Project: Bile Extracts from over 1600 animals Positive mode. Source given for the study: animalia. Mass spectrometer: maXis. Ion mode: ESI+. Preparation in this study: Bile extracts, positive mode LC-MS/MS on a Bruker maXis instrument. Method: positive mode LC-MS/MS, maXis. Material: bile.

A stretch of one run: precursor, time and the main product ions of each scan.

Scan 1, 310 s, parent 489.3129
104.1064(58)
123.1163(69)
184.0759(214)
201.1588(50)
264.1526(51)
283.2157(68)
413.2688(256)
415.2521(51)
427.2689(149)
427.3210(475)
428.3275(138)
430.2926(55)
431.2582(54)
443.3121(81)
445.3552(53)
446.3253(72)
453.2642(67)
470.2629(123)
471.3079(827)
472.3093(371)
487.3091(54)
489.3078(999)

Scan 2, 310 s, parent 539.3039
104.1068(132)
119.0865(71)
124.9996(70)
147.1153(87)
159.1165(178)
161.1313(64)
173.1321(149)
175.1474(78)
184.0716(999)
185.0778(73)
187.1506(161)
191.1383(59)
197.1292(64)
199.1467(110)
201.1658(95)
213.1648(73)
217.1559(118)
231.1785(89)
271.2047(55)
423.3213(58)
520.3272(76)
521.3433(61)

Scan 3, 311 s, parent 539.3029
104.1058(143)
124.9966(47)
131.0850(46)
145.1016(86)
159.1177(44)
173.1341(118)
175.1479(47)
184.0725(999)
185.0716(112)
185.1325(55)
187.1463(142)
189.1596(35)
199.1498(91)
201.1413(34)
201.1618(42)
205.1542(37)
213.1618(58)
217.1592(82)
219.1751(46)
231.1754(51)
520.3303(41)
536.3386(39)

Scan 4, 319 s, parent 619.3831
125.9909(53)
247.9296(43)
248.9765(44)
289.9410(66)
291.9391(43)
331.9540(133)
351.9594(84)
352.9411(48)
353.9539(60)
373.9616(42)
393.9676(249)
395.9609(42)
413.9745(145)
415.9702(124)
455.9849(190)
457.9874(53)
475.9916(147)
477.9908(370)
478.9652(39)
540.0045(999)
541.0145(76)
558.0206(287)

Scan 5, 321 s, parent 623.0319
287.9477(49)
289.9469(97)
290.9262(51)
291.9420(49)
331.9497(100)
351.9598(79)
352.9466(45)
353.9551(61)
373.9638(45)
393.9702(241)
395.9620(65)
413.9757(148)
415.9716(133)
455.9890(209)
457.9804(70)
475.9951(264)
477.9883(358)
540.0073(999)
541.0083(119)
558.0183(356)
559.0160(51)
623.0334(922)

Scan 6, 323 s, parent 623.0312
245.9393(47)
269.9362(51)
289.9449(90)
290.9253(60)
291.9381(52)
311.9506(43)
331.9533(116)
351.9595(70)
352.9450(42)
393.9702(173)
395.9682(56)
413.9763(126)
415.9734(122)
455.9887(169)
457.9854(48)
475.9890(212)
477.9886(386)
478.9725(48)
540.0066(956)
541.0051(133)
558.0142(326)
623.0305(999)

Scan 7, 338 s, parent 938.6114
104.1058(237)
105.1100(44)
146.9826(30)
184.0759(57)
369.2721(23)
445.2338(32)
457.2310(359)
458.2353(95)
459.2428(75)
482.3264(32)
494.3219(26)
504.3045(60)
516.2081(61)
516.3027(999)
517.2405(34)
517.3076(289)
518.3175(155)
519.3226(34)
520.3162(26)
542.3344(22)

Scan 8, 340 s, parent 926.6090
104.1063(347)
105.1004(39)
184.0743(143)
383.3375(42)
441.3044(37)
445.2330(639)
446.1750(37)
446.2312(155)
464.2828(39)
482.3250(215)
504.1542(35)
504.3077(999)
505.2390(86)
505.3133(243)
506.2813(56)
506.3232(67)
516.3098(99)
518.3366(39)
542.3250(47)
922.0042(61)
922.9298(32)
923.0214(185)

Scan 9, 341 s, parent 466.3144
135.1142(171)
158.0802(257)
159.1185(238)
184.0730(822)
185.1322(226)
189.1276(168)
199.1471(364)
209.1345(416)
211.1490(275)
213.1633(569)
225.1593(150)
227.1416(491)
227.1797(212)
241.1972(149)
255.2086(157)
319.2394(569)
320.2415(196)
337.2503(758)
338.2473(236)
395.2972(216)
412.2886(999)
413.2785(196)

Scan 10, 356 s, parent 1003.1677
104.1060(260)
184.0724(132)
459.2486(61)
460.2478(29)
478.3230(22)
496.3377(999)
497.2731(48)
497.3423(278)
498.3435(57)
508.3381(49)
509.3330(22)
510.3440(66)
518.3218(730)
519.3231(194)
520.3181(32)
599.4415(39)
991.6816(168)
992.5876(34)
992.6821(138)
993.6953(23)

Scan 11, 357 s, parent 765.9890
104.1061(431)
105.1064(22)
146.9769(49)
184.0716(311)
313.2695(23)
412.2811(21)
459.2476(425)
460.2495(93)
496.3461(116)
497.3496(29)
510.3460(29)
518.2494(134)
518.3217(999)
519.2034(25)
519.3181(277)
520.3330(25)
522.3112(30)
522.3480(52)
534.2635(20)
544.3279(72)
545.3391(38)
546.3427(29)

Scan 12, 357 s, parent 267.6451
98.9829(148)
104.0902(108)
104.1081(376)
125.0001(134)
130.9844(74)
131.0002(91)
149.0135(146)
150.0052(80)
163.0203(107)
167.0178(226)
180.9608(200)
184.0220(62)
184.0709(999)
190.9645(147)
198.9590(81)
216.9351(69)
216.9852(215)
223.2081(104)
224.0950(62)
228.9769(305)
244.0321(113)
258.0449(110)

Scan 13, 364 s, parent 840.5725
104.1063(303)
105.1061(34)
146.9798(44)
184.0703(27)
339.2807(27)
485.1328(20)
485.2608(809)
486.2660(219)
487.2762(33)
544.3359(999)
545.3394(306)
546.3374(61)

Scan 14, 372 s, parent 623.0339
184.0708(90)
289.9445(83)
290.9291(51)
291.9437(53)
329.9604(68)
331.9489(137)
333.9508(71)
351.9583(86)
352.9439(48)
353.9467(50)
393.9709(286)
395.9643(62)
413.9766(129)
415.9705(146)
455.9827(166)
457.9791(67)
475.9953(238)
477.9883(394)
540.0057(999)
541.0078(149)
558.0155(262)
623.0329(965)

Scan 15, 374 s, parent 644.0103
122.0614(87)
140.0708(148)
170.0816(74)
184.0701(135)
185.0807(62)
188.0921(213)
206.0979(110)
294.0760(211)
317.2205(144)
341.2220(64)
341.3013(999)
342.3089(257)
343.2119(200)
344.2246(80)
349.2317(593)
350.2099(63)
350.2391(180)
351.2026(72)
351.2556(150)
367.1674(92)
542.3087(85)
560.3093(132)

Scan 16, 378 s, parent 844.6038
146.9816(370)
164.9908(27)
184.0718(28)
341.3028(187)
342.3049(53)
487.2780(776)
488.2804(239)
489.2810(39)
544.3348(26)
546.3512(999)
547.3544(321)
548.3596(67)

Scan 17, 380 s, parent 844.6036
104.1049(128)
142.9377(43)
146.9802(583)
184.0444(48)
184.0739(244)
185.0748(47)
341.3047(253)
342.3015(60)
459.2427(165)
460.2698(44)
487.2780(925)
488.2818(210)
489.2807(47)
490.2289(42)
518.2838(104)
518.3237(166)
526.2831(65)
544.3079(53)
546.2289(73)
546.3502(999)
547.3550(328)
548.3665(76)

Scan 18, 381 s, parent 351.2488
115.0652(34)
124.9984(137)
149.0238(40)
183.1095(38)
184.0714(428)
232.9124(35)
264.2663(345)
265.2718(142)
349.2267(59)
351.2484(999)

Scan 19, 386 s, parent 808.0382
104.1066(348)
105.1102(21)
184.0756(78)
487.2782(330)
488.2853(91)
489.2849(29)
506.3501(20)
524.3689(36)
546.3502(999)
547.2402(21)
547.3531(319)
548.3524(50)

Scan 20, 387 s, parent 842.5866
104.1063(362)
146.9798(54)
184.0737(33)
341.3044(31)
487.2772(866)
488.2826(224)
489.2776(32)
546.1919(20)
546.3506(999)
547.3572(282)
548.3017(25)
548.3636(53)

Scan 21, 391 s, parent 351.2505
98.9845(59)
109.0972(57)
124.9983(315)
134.0499(50)
184.0277(76)
184.0737(999)
186.0608(44)
195.0997(47)
256.2662(57)
264.2175(44)
264.2715(549)
265.2563(174)
284.8568(45)
351.2465(152)

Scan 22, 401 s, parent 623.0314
204.9762(52)
265.0076(90)
283.0174(158)
290.9288(60)
329.9577(49)
331.9466(123)
333.9577(54)
341.3051(97)
351.9591(112)
393.9664(221)
413.9783(169)
415.9698(160)
443.2523(137)
455.9879(184)
457.9869(57)
475.9925(268)
477.9865(349)
539.8915(49)
540.0046(999)
541.0090(147)
558.0151(362)
623.0353(943)

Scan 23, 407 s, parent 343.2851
124.9986(80)
168.1671(70)
184.0698(999)
224.2177(70)
235.1677(58)
246.9744(58)
250.2305(55)
257.2502(57)
264.1744(71)
264.2629(457)
265.2610(147)
265.2860(98)
271.1399(58)
299.0735(55)
327.0580(78)
341.3070(81)

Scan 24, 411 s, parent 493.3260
104.1065(166)
125.0005(67)
137.0499(21)
184.0724(999)
313.2615(46)
478.3097(28)
478.3417(32)
493.3295(303)

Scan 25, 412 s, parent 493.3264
98.9890(26)
104.1069(221)
124.9997(58)
184.0730(999)
258.1081(23)
313.2579(20)
493.3240(214)

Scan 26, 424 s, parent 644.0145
107.0583(55)
184.0592(66)
184.0795(43)
299.1916(53)
328.2885(38)
331.1227(52)
331.1436(86)
331.2226(999)
332.2222(185)
333.2208(55)
335.1876(58)
335.2515(927)
336.2480(126)
421.2335(38)
426.0231(38)
465.2232(39)
644.0054(50)

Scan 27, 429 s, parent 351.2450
105.0392(20)
109.1031(21)
121.1059(22)
124.9996(167)
184.0730(999)
185.0781(113)
221.1145(124)
264.2684(272)
265.2683(53)

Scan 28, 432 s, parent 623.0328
125.9889(56)
184.0729(62)
287.9524(50)
289.9494(62)
291.9313(47)
329.9570(50)
331.9492(180)
333.9534(52)
351.9567(120)
373.9692(50)
393.9664(211)
395.9659(53)
413.9718(139)
415.9700(159)
455.9847(209)
457.9811(69)
475.9932(233)
477.9845(397)
540.0058(999)
541.0057(156)
558.0165(276)
623.0312(866)

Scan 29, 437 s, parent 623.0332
287.9508(67)
289.9318(47)
290.9256(64)
291.9388(61)
325.2093(61)
331.9546(90)
333.9490(59)
351.9613(73)
354.9406(50)
393.9681(203)
413.9740(142)
415.9757(103)
455.9905(135)
457.9883(65)
475.9915(210)
477.9894(354)
478.9879(61)
539.8964(65)
540.0071(999)
541.0056(104)
558.0138(325)
623.0358(758)

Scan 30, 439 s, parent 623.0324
125.9905(50)
309.9507(54)
329.9648(51)
331.9536(92)
333.9449(65)
351.9630(80)
353.9591(53)
373.9720(49)
391.9723(54)
393.9704(252)
395.9645(52)
411.9841(54)
413.9680(141)
415.9737(173)
455.9866(180)
457.9826(105)
475.9915(237)
477.9906(438)
540.0077(999)
541.0110(162)
558.0153(361)
623.0289(902)

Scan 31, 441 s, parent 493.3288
98.9832(31)
104.1068(27)
125.0037(90)
145.0812(28)
156.0709(25)
163.1181(25)
184.0734(678)
313.2587(32)
314.2784(26)
355.8407(24)
419.2865(28)
436.2261(32)
478.3172(30)
493.3258(999)

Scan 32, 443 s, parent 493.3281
104.1062(89)
184.0716(999)
185.0730(35)
313.2687(60)
427.3058(36)
478.3271(46)
490.2590(32)
493.3210(346)

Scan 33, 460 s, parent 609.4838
327.2248(999)
328.2275(162)

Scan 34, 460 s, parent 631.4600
97.0925(38)
181.9688(29)
184.0721(37)
211.1290(29)
247.1073(52)
247.1357(50)
251.1262(76)
314.1792(29)
327.1243(41)
327.1703(139)
327.2263(999)
328.1689(32)
328.2295(169)
335.2162(45)
339.2178(35)
349.1901(67)
357.2292(42)
368.2593(39)
611.2935(32)

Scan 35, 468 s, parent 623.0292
125.9906(54)
245.9364(54)
269.9388(56)
287.9460(51)
289.9501(51)
311.9464(53)
331.9535(158)
333.9465(51)
349.9624(62)
351.9586(104)
393.9701(256)
413.9695(158)
415.9685(158)
455.9878(184)
457.9804(74)
475.9968(228)
477.9874(380)
478.9915(107)
540.0099(999)
541.0118(90)
558.0188(320)
623.0326(924)

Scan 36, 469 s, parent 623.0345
204.9716(58)
287.9485(57)
289.9416(103)
291.9354(65)
331.9498(133)
351.9531(97)
353.9493(60)
373.9623(68)
393.9720(239)
395.9583(57)
413.9808(157)
415.9670(128)
455.9915(182)
457.9893(93)
475.9910(201)
477.9879(338)
478.9846(97)
540.0068(999)
541.0086(101)
558.0171(309)
559.0167(57)
623.0359(928)

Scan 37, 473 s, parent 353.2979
184.0719(999)
185.0673(84)
240.2434(50)
264.2680(270)
265.2633(104)
335.8072(57)

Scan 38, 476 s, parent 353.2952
124.9980(52)
141.0997(48)
184.0243(60)
184.0736(999)
185.0632(82)
264.2706(184)
265.2376(51)
265.2752(105)
351.2011(50)

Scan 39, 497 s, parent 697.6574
135.0034(35)
137.0013(30)
184.0731(386)
184.8886(28)
205.0822(27)
226.9267(34)
226.9565(88)
289.0166(30)
291.8727(26)
336.9325(29)
357.0074(28)
358.9174(29)
360.3192(999)
361.2857(64)
361.3267(199)
362.3326(55)
494.2691(26)

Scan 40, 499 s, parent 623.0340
204.9683(75)
208.9617(59)
287.9557(176)
289.9346(94)
291.9235(69)
331.9541(115)
351.9685(86)
353.9491(83)
354.9355(73)
373.9688(77)
393.9721(362)
394.9525(61)
413.9777(190)
415.9682(165)
455.9859(190)
457.9862(77)
475.9850(262)
477.9892(282)
540.0018(999)
540.9958(105)
558.0197(336)
623.0286(931)

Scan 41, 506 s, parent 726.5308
146.9777(48)
184.0271(55)
184.0729(999)
190.9132(30)
200.9512(46)
226.9444(45)
320.8593(27)
388.8005(24)
412.2914(29)
470.2923(330)
471.2143(27)
471.2472(33)
471.2942(122)
542.3266(26)
542.4657(43)
542.5034(76)
544.4327(34)
544.5014(36)
666.4785(42)
667.4996(36)
668.4319(27)
668.5024(30)

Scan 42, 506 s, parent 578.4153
105.0729(52)
117.0649(56)
122.0629(50)
142.1209(57)
149.1321(61)
177.1633(57)
200.9568(70)
216.9184(49)
223.1466(52)
276.0905(51)
276.1847(178)
298.1343(60)
298.1762(277)
489.2716(101)
510.2691(86)
548.2620(70)
576.4327(53)
578.4188(999)

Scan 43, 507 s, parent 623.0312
216.9255(73)
289.9413(113)
331.9527(273)
333.9545(83)
351.9606(86)
373.9640(77)
393.9612(320)
395.9621(97)
413.9730(137)
415.9694(168)
455.9772(240)
457.9678(165)
475.9890(198)
477.0043(87)
477.8978(74)
477.9906(417)
494.0109(75)
539.9276(112)
539.9986(848)
540.9982(157)
558.0109(358)
623.0309(999)

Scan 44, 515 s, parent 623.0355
216.9262(128)
226.9545(147)
268.9900(85)
289.9339(108)
290.9275(96)
331.9612(139)
343.2299(168)
391.9731(81)
393.9735(180)
413.9844(92)
415.9720(87)
416.9391(70)
455.9783(135)
475.9866(264)
477.0156(73)
477.9912(345)
479.0032(106)
539.9333(94)
540.0063(738)
541.0012(177)
558.0175(326)
623.0355(999)

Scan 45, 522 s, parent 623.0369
158.9657(81)
216.9229(180)
226.9539(187)
269.9404(111)
290.9315(83)
291.9438(111)
292.9213(101)
351.9560(103)
352.9359(84)
393.9529(191)
413.9716(107)
415.9769(123)
416.9568(80)
455.9874(322)
475.9807(192)
477.9934(475)
540.0097(999)
540.9907(150)
541.0311(83)
557.9745(97)
558.0207(271)
623.0342(807)

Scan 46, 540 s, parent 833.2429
135.0042(116)
167.0579(344)
200.9507(172)
216.9146(134)
221.0906(117)
225.0447(339)
226.9510(488)
239.0946(803)
240.0936(246)
241.0847(124)
299.0580(532)
300.0593(212)
341.0202(115)
344.9749(199)
355.0709(999)
356.0744(346)
357.0686(208)
359.0237(259)
361.0263(145)
415.0407(155)
418.9831(137)
430.0925(157)

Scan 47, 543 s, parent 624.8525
158.9631(68)
200.9478(23)
216.9214(120)
218.9230(34)
226.9511(187)
264.2743(20)
331.9493(37)
349.9781(22)
393.9703(35)
415.9646(30)
455.9521(39)
455.9892(45)
475.9935(61)
477.9935(76)
540.0040(136)
541.0108(28)
557.9831(23)
558.0241(34)
622.0267(999)
623.0327(248)

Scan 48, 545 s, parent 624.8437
158.9661(114)
200.9554(35)
216.9216(125)
218.9202(55)
226.9477(146)
269.9347(29)
289.9501(35)
353.9580(33)
413.9647(26)
415.9645(32)
455.9799(45)
475.9957(65)
476.9856(28)
477.9554(29)
477.9967(66)
539.9143(29)
540.0065(181)
558.0283(32)
621.8430(31)
622.0290(999)
622.9456(42)
623.0342(186)

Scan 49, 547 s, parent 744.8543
135.0008(122)
184.0665(221)
190.9269(80)
200.9521(999)
216.9209(111)
218.9113(81)
226.9550(246)
227.9477(46)
270.9739(122)
276.9464(62)
302.8558(45)
326.8834(59)
336.9135(205)
349.1461(58)
349.2058(51)
378.9176(48)
404.7494(50)
404.9094(92)
478.8571(80)
510.2714(72)

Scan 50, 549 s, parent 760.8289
132.9855(34)
158.9610(109)
184.0717(999)
185.0738(109)
200.9480(135)
202.9802(30)
216.8783(52)
216.9232(295)
218.9126(64)
226.9513(555)
227.9576(52)
294.9255(30)
336.9362(31)
349.2144(53)
352.9020(93)
362.9180(67)
420.8866(60)
421.2353(43)
422.9720(36)
498.7954(43)
518.7951(32)
757.5358(36)

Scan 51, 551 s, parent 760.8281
125.0006(43)
158.9683(188)
184.0197(54)
184.0719(999)
185.0740(58)
200.9147(43)
200.9532(118)
216.9197(360)
218.9144(175)
226.8904(46)
226.9528(713)
243.9465(48)
336.8985(47)
336.9328(78)
352.7855(41)
352.8926(229)
354.8812(113)
362.9225(83)
420.8713(78)
420.9847(41)
476.2697(41)
757.5683(41)

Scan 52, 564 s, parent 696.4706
158.9680(25)
200.9487(57)
216.9169(48)
218.8934(23)
218.9209(52)
226.9505(164)
227.9571(22)
494.2945(30)
560.3383(36)
560.3829(55)
560.4972(999)
561.4958(284)
562.5020(64)
569.3941(37)
570.3886(24)

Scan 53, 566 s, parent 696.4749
135.0020(76)
158.9632(71)
200.9520(93)
216.8810(38)
216.9184(135)
218.8619(42)
218.9246(159)
226.9057(43)
226.9494(353)
270.9725(40)
294.9237(49)
349.1998(50)
352.8993(63)
421.2236(49)
494.2811(89)
560.3181(39)
560.4034(50)
560.5002(999)
561.4298(99)
561.4980(304)
562.5072(102)
569.3645(37)

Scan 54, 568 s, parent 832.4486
158.9609(267)
200.9499(122)
216.9171(146)
218.9228(64)
226.9060(157)
226.9506(999)
227.9532(86)
228.9655(51)
239.0872(52)
284.9159(39)
285.0025(46)
299.0394(43)
329.2352(41)
352.8945(112)
355.0273(41)
355.0792(39)
362.9262(51)
420.8806(46)
494.2431(41)
494.2896(48)
560.4958(96)
561.4955(61)

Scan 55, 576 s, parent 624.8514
158.9644(244)
200.9417(34)
216.8898(80)
216.9237(266)
218.9159(50)
226.9509(374)
227.9507(42)
294.9342(56)
351.9657(32)
368.3555(33)
393.9787(78)
415.9453(40)
455.9831(51)
478.0023(54)
540.0064(210)
557.9647(50)
558.0106(47)
621.8561(37)
621.8923(56)
622.0281(999)
622.9446(60)
623.0344(129)

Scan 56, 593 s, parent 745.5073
135.0029(148)
149.0274(45)
158.9585(75)
184.0727(88)
200.9521(999)
216.9247(89)
226.9496(197)
244.9857(69)
268.9498(73)
269.9870(55)
270.9831(329)
279.2744(44)
325.2009(143)
325.2306(67)
327.2328(90)
328.2357(52)
336.9283(210)
337.0061(52)
352.8758(44)
404.9083(107)
406.9443(52)
685.4369(89)

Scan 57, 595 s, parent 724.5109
216.9220(38)
218.9214(20)
226.9496(46)
588.5272(161)
589.5308(86)
685.2519(36)
685.4353(999)
686.2545(23)
686.4359(391)
687.4332(54)

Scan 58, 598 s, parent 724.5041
134.9644(31)
134.9989(56)
158.9657(117)
170.0676(30)
184.0778(30)
200.9537(87)
216.9200(110)
218.9208(60)
226.9467(323)
227.9580(37)
286.9117(33)
327.2213(52)
382.8794(39)
495.2693(32)
542.4899(37)
588.5306(434)
589.5304(110)
685.2903(34)
685.3401(110)
685.4373(999)
686.4350(313)
687.4381(47)

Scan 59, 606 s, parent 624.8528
158.9623(368)
189.9691(45)
200.9489(97)
208.8951(52)
216.9245(456)
218.9178(180)
226.9027(84)
226.9510(610)
227.9454(49)
352.9070(61)
354.9433(45)
393.9585(60)
455.9757(50)
477.9737(85)
510.2727(54)
539.9910(138)
541.0253(49)
558.0181(67)
621.8316(52)
621.9196(89)
622.0331(999)
623.0453(189)

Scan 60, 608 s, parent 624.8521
158.9661(204)
200.9559(58)
216.9231(434)
218.9259(94)
226.9501(547)
227.9256(61)
331.9485(38)
352.9062(77)
413.9791(45)
456.0056(44)
475.9954(80)
477.9980(88)
511.2839(40)
540.0048(141)
541.0104(90)
558.0152(56)
621.8856(47)
621.9558(114)
622.0346(999)
622.8699(40)
622.9619(49)
623.0319(235)

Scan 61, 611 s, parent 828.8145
158.9659(206)
200.9532(101)
216.9228(421)
218.9185(148)
226.8977(47)
226.9499(999)
270.9915(54)
284.9138(51)
294.9385(131)
352.8903(199)
354.8926(81)
362.9307(112)
420.8188(55)
420.8794(152)
422.8786(95)
430.8813(54)
430.9161(99)
430.9315(117)
488.8647(45)
490.8741(51)
494.2812(62)
548.8340(42)

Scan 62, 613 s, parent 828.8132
135.0008(46)
158.9648(205)
200.9448(77)
216.9234(364)
218.9214(159)
226.9502(999)
244.9791(38)
270.9849(53)
284.9120(38)
294.9441(128)
336.9240(47)
352.8957(181)
354.8945(55)
362.9285(97)
363.9118(40)
420.8829(161)
421.8909(38)
422.8734(37)
430.9086(34)
488.8698(34)
495.2834(36)
556.8482(32)

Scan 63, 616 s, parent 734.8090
135.0039(170)
158.9641(326)
176.0667(51)
184.0759(269)
185.0696(77)
200.9518(224)
216.9136(77)
218.9223(63)
226.9507(999)
227.9380(51)
258.9608(45)
260.9431(70)
270.9739(198)
294.9067(48)
294.9442(63)
335.9517(44)
362.9151(105)
392.8727(81)
396.8840(49)
430.9090(69)
602.5190(49)
691.5146(44)
